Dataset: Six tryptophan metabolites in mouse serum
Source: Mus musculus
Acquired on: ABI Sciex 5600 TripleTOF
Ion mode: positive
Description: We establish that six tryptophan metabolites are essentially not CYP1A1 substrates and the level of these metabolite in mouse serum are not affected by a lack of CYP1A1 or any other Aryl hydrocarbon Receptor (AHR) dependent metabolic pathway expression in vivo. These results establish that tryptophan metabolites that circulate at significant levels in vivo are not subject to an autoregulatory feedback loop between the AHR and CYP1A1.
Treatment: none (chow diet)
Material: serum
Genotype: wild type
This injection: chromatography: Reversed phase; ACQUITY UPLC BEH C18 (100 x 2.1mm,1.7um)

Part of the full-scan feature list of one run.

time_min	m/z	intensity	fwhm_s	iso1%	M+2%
5.40	379.194	2.5e2	10	-	-
5.40	279.092	2.0e2	21	-	-
5.40	195.913	1.3e2	18	-	-
5.40	97.968	1.1e2	18	-	-
5.44	225.111	8.8e2	16	-	-
5.44	306.190	3.2e2	16	-	-
5.48	91.054	4.6e2	10	-	-
5.48	215.124	4.2e2	13	-	-
5.48	507.117	2.9e2	16	-	-
5.53	243.122	2.7e3	10	16	-
5.53	519.113	2.2e3	8	-	-
5.53	287.146	4.5e2	16	-	-
5.53	392.284	2.9e2	36	-	-
5.57	596.340	2.8e3	21	-	-
5.57	286.013	1.6e3	8	-	-
5.57	723.399	1.2e3	18	-	-
5.57	626.349	1.0e3	31	25	-
5.57	582.324	2.9e2	10	-	-
5.57	341.094	1.5e2	13	-	-
5.61	738.419	5.3e2	10	-	-
5.61	574.360	4.8e2	18	-	-
5.61	787.389	4.1e2	18	-	-
5.61	767.431	3.3e2	16	-	-
5.61	124.963	3.0e2	21	-	-
5.61	208.943	2.6e2	13	-	-
5.61	117.934	1.8e2	31	-	-
5.66	312.237	1.7e3	13	-	-
5.66	267.180	8.2e2	10	-	-
5.66	749.420	6.7e2	34	51	-
5.66	835.474	4.4e2	13	-	-
5.66	848.484	3.9e2	18	-	-
5.66	586.873	3.4e2	18	-	-
5.70	263.148	2.3e3	18	-	-
5.70	307.112	1.4e3	18	-	-
5.70	301.104	1.0e3	18	-	-
5.70	765.413	9.1e2	8	-	-
5.70	372.220	4.0e2	21	-	-
5.79	876.483	1.2e3	21	-	-
5.79	265.104	8.4e2	16	-	-
5.79	420.179	6.1e2	18	-	-
5.79	235.093	4.7e2	16	-	-
5.79	664.888	3.6e2	16	-	-
5.79	209.118	3.1e2	21	-	-
5.83	267.119	1.1e3	13	-	-
5.83	653.400	6.5e2	18	-	-
5.83	163.075	5.2e2	21	-	-
5.83	122.964	4.4e2	39	-	-
5.83	209.116	3.3e2	21	-	-
5.83	96.960	2.9e2	171	-	-
5.87	499.287	2.6e3	21	25	-
5.87	221.078	8.2e2	10	-	-
5.87	307.083	5.2e2	73	-	-
5.92	834.469	8.8e2	26	-	-
5.92	199.095	4.4e2	34	-	-
5.92	878.495	3.8e2	16	-	-
5.92	428.252	3.6e2	23	-	-
5.92	217.105	1.8e2	28	-	-
5.96	195.098	1.9e3	8	-	-
5.96	860.488	1.0e3	16	-	-
5.96	737.417	7.8e2	39	53	-
5.96	719.922	3.6e2	16	-	-
5.96	211.094	2.8e2	26	-	-
5.96	171.101	2.0e2	26	-	-
5.96	72.936	1.3e2	23	-	-
6.00	348.069	2.3e2	23	-	-
6.00	190.933	2.0e2	21	-	-
6.04	183.101	1.8e3	8	-	-
6.04	181.083	1.1e3	10	-	-
6.04	267.120	1.1e3	13	19	-
6.04	123.079	1.0e3	16	-	-
6.04	343.216	4.3e2	21	-	-
6.04	663.380	3.4e2	16	-	-
6.04	664.389	2.4e2	16	-	-
6.04	763.437	1.8e2	21	-	-
6.09	139.075	2.4e3	10	-	-
6.09	239.089	1.7e3	18	-	-
6.09	140.067	1.0e3	10	-	-
6.09	259.151	9.0e2	21	-	-
6.09	987.544	7.6e2	21	-	-
6.09	945.540	7.1e2	18	61	43
6.09	848.484	5.8e2	52	-	-
6.09	279.121	5.1e2	13	-	-
6.09	594.324	3.8e2	39	-	-
6.09	513.303	2.7e2	36	-	-
6.09	193.083	2.5e2	21	-	-
6.09	513.265	2.2e2	26	-	-
6.09	453.278	2.1e2	16	-	-
6.09	349.219	2.0e2	13	-	-
6.09	309.129	1.9e2	13	-	-
6.09	281.135	1.7e2	10	-	-
6.13	283.115	2.9e3	10	13	-
6.13	179.106	2.1e3	8	-	-
6.13	333.156	1.2e3	13	-	-
6.13	311.206	1.2e3	13	-	-
6.13	356.263	1.2e3	10	22	-
6.13	315.143	9.7e2	23	-	-
6.13	297.132	8.1e2	16	-	-
6.13	404.076	6.0e2	8	-	-
6.13	368.189	6.0e2	8	-	-
6.13	328.231	4.7e2	13	-	-
6.13	862.497	4.5e2	23	-	-
6.13	306.189	4.1e2	10	-	-
6.13	161.095	3.6e2	13	-	-
6.13	620.743	2.9e2	28	93	-
6.13	434.190	2.8e2	18	-	-
6.13	439.099	2.2e2	23	-	-
6.13	313.141	2.2e2	23	-	-
6.13	374.100	2.1e2	54	-	-
6.13	393.208	1.6e2	18	-	-
6.13	307.583	1.6e2	44	-	-
6.13	98.960	1.3e2	18	-	-
6.17	253.104	2.7e3	8	-	-
6.17	483.286	6.5e2	18	42	-
6.17	633.430	3.6e2	21	-	-
6.17	356.070	2.1e2	60	-	-
6.22	347.166	5.9e2	18	-	-
6.22	775.451	4.2e2	26	145	-
6.22	831.495	3.1e2	10	-	-
6.22	475.289	2.4e2	31	-	-
6.22	539.798	2.1e2	16	-	-
6.22	55.009	1.8e2	47	-	-
6.22	56.011	1.3e2	75	-	-
6.26	185.114	9.0e2	10	-	-
6.26	971.555	5.2e2	28	-	-
6.26	158.117	4.7e2	10	-	-
6.26	849.488	4.1e2	21	-	-
6.26	508.811	3.7e2	26	-	-
6.26	465.141	3.7e2	18	-	-
6.26	245.137	3.6e2	10	-	-
6.26	194.116	1.9e2	36	-	-
6.30	818.476	2.0e3	18	48	18
6.30	186.112	4.9e2	10	-	-
6.30	588.372	4.4e2	28	-	-
6.30	566.331	3.8e2	28	41	-
6.30	398.751	3.7e2	26	-	-
6.30	97.064	2.7e2	16	-	-
6.30	314.045	2.3e2	21	-	-
6.30	294.691	2.1e2	21	-	-
6.35	313.060	2.3e3	18	-	-
6.35	219.122	2.0e3	8	-	-
6.35	223.094	2.0e3	10	-	-
6.35	272.034	1.6e3	23	-	-
6.35	143.070	6.1e2	21	-	-
6.35	246.170	3.1e2	13	-	-
6.35	207.099	2.6e2	31	-	-
6.35	371.008	1.7e2	21	-	-
6.35	60.044	1.3e2	44	-	-
6.35	295.115	1.1e2	16	-	-
6.35	549.811	9.8e1	18	-	-
6.39	226.104	2.1e3	13	-	-
6.39	204.121	1.6e3	8	-	-
6.39	125.095	1.4e3	8	-	-
6.39	183.099	1.2e3	13	-	-
6.39	959.552	1.2e3	21	36	-
6.39	255.055	1.2e3	21	-	-
6.39	143.106	1.0e3	13	-	-
6.39	225.109	8.8e2	10	-	-
6.39	188.070	8.0e2	23	-	-
6.39	931.550	7.1e2	10	-	-
6.39	538.821	7.0e2	18	44	-
6.39	335.125	6.6e2	10	-	-
6.39	399.252	5.3e2	10	-	-
6.39	560.802	5.3e2	18	-	-
6.39	774.445	4.6e2	18	-	-
6.39	830.986	4.6e2	13	-	-
6.39	404.749	2.7e2	26	-	-
6.39	693.392	2.6e2	36	-	-
6.39	249.184	2.6e2	83	-	-
6.39	461.277	2.3e2	18	-	-
6.39	534.248	2.3e2	10	-	-
6.39	998.566	2.1e2	18	-	-
6.39	119.084	2.0e2	18	-	-
6.43	169.085	6.1e2	13	-	-
6.43	530.824	3.7e2	18	-	-
6.43	358.199	3.5e2	23	-	-
6.43	886.524	3.5e2	23	104	-
6.43	595.332	3.0e2	21	-	-
6.43	237.111	1.6e2	23	-	-
6.48	130.064	5.2e2	21	-	-
6.48	350.224	3.6e2	28	-	-
6.48	161.095	3.1e2	18	-	-
6.48	705.393	3.0e2	23	-	-
6.52	929.543	1.9e3	21	55	-
6.52	139.075	1.4e3	8	-	-
6.52	355.232	1.0e3	13	26	-
6.52	400.289	1.0e3	13	-	-
6.52	454.285	4.6e2	23	66	-
6.52	942.560	4.3e2	18	64	-
6.52	281.134	3.7e2	13	-	-
6.52	239.126	3.6e2	21	-	-
6.52	249.108	3.2e2	13	-	-
6.52	616.335	3.1e2	13	67	-
6.52	699.441	2.8e2	23	-	-
6.52	624.368	2.6e2	21	-	-
6.52	624.335	2.4e2	18	-	-
6.52	564.342	2.2e2	31	-	-
6.52	846.464	1.8e2	21	-	-
6.52	128.950	1.6e2	28	-	-
6.52	831.487	1.4e2	18	-	-
6.52	519.140	1.2e2	28	-	-
